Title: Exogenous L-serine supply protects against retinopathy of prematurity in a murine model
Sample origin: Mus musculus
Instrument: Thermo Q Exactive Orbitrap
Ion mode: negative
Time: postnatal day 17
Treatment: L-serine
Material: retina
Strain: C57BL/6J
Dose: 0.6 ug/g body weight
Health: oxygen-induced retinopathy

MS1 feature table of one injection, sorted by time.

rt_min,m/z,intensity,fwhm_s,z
12.47,540.9917,1.5e4,11,-
12.47,423.0410,1.2e4,6,-
12.47,130.0858,1.2e4,43,-
12.50,200.0549,6.1e4,8,-
12.50,240.5461,2.8e4,14,2
12.50,607.1724,2.7e4,8,-
12.50,108.0364,2.3e4,8,-
12.50,155.0446,2.1e4,15,-
12.50,644.2919,1.6e4,12,-
12.50,344.0199,1.4e4,9,-
12.53,96.0078,9.6e4,11,-
12.53,629.2733,6.5e4,14,1
12.53,78.9702,6.5e4,10,-
12.53,226.0344,5.2e4,11,-
12.53,241.0817,3.3e4,8,-
12.53,302.9885,3.3e4,9,-
12.53,325.0641,2.2e4,9,-
12.53,121.5181,2.0e4,7,-
12.53,284.9835,1.8e4,9,-
12.53,182.0444,1.5e4,12,-
12.53,78.3848,1.3e4,23,-
12.55,615.2580,7.1e4,14,1
12.55,96.9859,5.1e4,23,-
12.55,601.2426,2.7e4,14,1
12.55,461.0255,2.7e4,12,-
12.55,241.0708,1.4e4,10,-
12.55,550.0251,1.2e4,10,-
12.57,265.1467,9.3e4,7,-
12.57,443.0151,6.8e4,17,1
12.57,643.2891,4.9e4,15,-
12.57,226.0473,4.8e4,8,-
12.57,189.0502,4.0e4,14,-
12.57,275.1237,3.1e4,10,-
12.57,152.9943,3.1e4,11,-
12.57,181.0256,2.7e4,8,-
12.57,452.0477,2.4e4,11,-
12.57,242.0786,1.8e4,10,-
12.59,174.0869,2.6e4,14,-
12.59,124.9994,1.3e4,14,-
12.62,282.0832,3.6e4,11,-
12.62,387.0341,3.2e4,7,-
12.62,264.1076,2.2e4,10,-
12.62,389.0413,1.9e4,8,-
12.62,261.9779,1.5e4,8,-
12.62,128.9660,1.5e4,31,-
12.62,619.1524,1.2e4,7,-
12.64,180.5202,1.0e5,11,-
12.64,460.0263,9.4e4,10,-
12.64,178.8828,4.5e4,27,-
12.64,387.0434,3.7e4,7,-
12.64,302.0092,3.6e4,10,-
12.64,363.0466,3.4e4,8,-
12.64,133.9902,2.1e4,47,-
12.64,725.1066,1.8e4,7,-
12.64,197.8935,1.7e4,28,-
12.64,621.0363,1.6e4,8,-
12.64,179.0182,1.4e4,18,-
12.64,666.1405,1.3e4,10,-
12.64,144.1015,1.2e4,16,-
12.66,409.1441,6.2e4,11,1
12.66,118.9972,5.2e4,15,-
12.66,423.1597,4.9e4,12,-
12.66,316.0330,2.6e4,14,-
12.66,395.1286,2.3e4,11,-
12.66,519.9927,1.9e4,11,-
12.66,460.0167,1.5e4,8,-
12.66,163.0233,1.3e4,18,-
12.66,382.0914,1.3e4,8,-
12.69,126.0017,6.8e4,5,-
12.69,202.0108,6.6e4,9,-
12.69,134.0161,6.0e4,14,-
12.69,87.0075,5.6e4,12,-
12.69,108.0409,5.4e4,7,-
12.69,440.0265,2.8e4,9,-
12.69,125.0092,2.7e4,8,-
12.69,74.0347,2.1e4,12,-
12.69,124.0309,1.7e4,5,-
12.69,133.0409,1.7e4,19,-
12.69,238.8984,1.6e4,9,-
12.69,256.9161,1.6e4,11,-
12.69,135.0169,1.5e4,14,-
12.69,82.9528,1.4e4,14,-
12.69,238.9058,1.1e4,9,-
12.71,132.0288,9.5e4,9,-
12.71,135.0284,6.4e4,15,-
12.71,183.9984,4.7e4,8,-
12.71,368.0757,4.0e4,8,-
12.71,255.9115,3.9e4,11,-
12.71,437.1752,3.8e4,12,1
12.71,175.9450,3.7e4,11,-
12.71,156.9348,3.6e4,11,-
12.71,274.8710,3.0e4,15,-
12.71,229.0105,3.0e4,9,-
12.71,135.9436,2.9e4,9,-
12.71,176.9420,2.8e4,9,-
12.71,256.9089,2.2e4,12,-
12.71,246.9487,2.0e4,9,-
12.71,314.0633,1.9e4,9,-
12.71,71.0125,1.9e4,13,-
12.71,274.1761,1.9e4,12,-
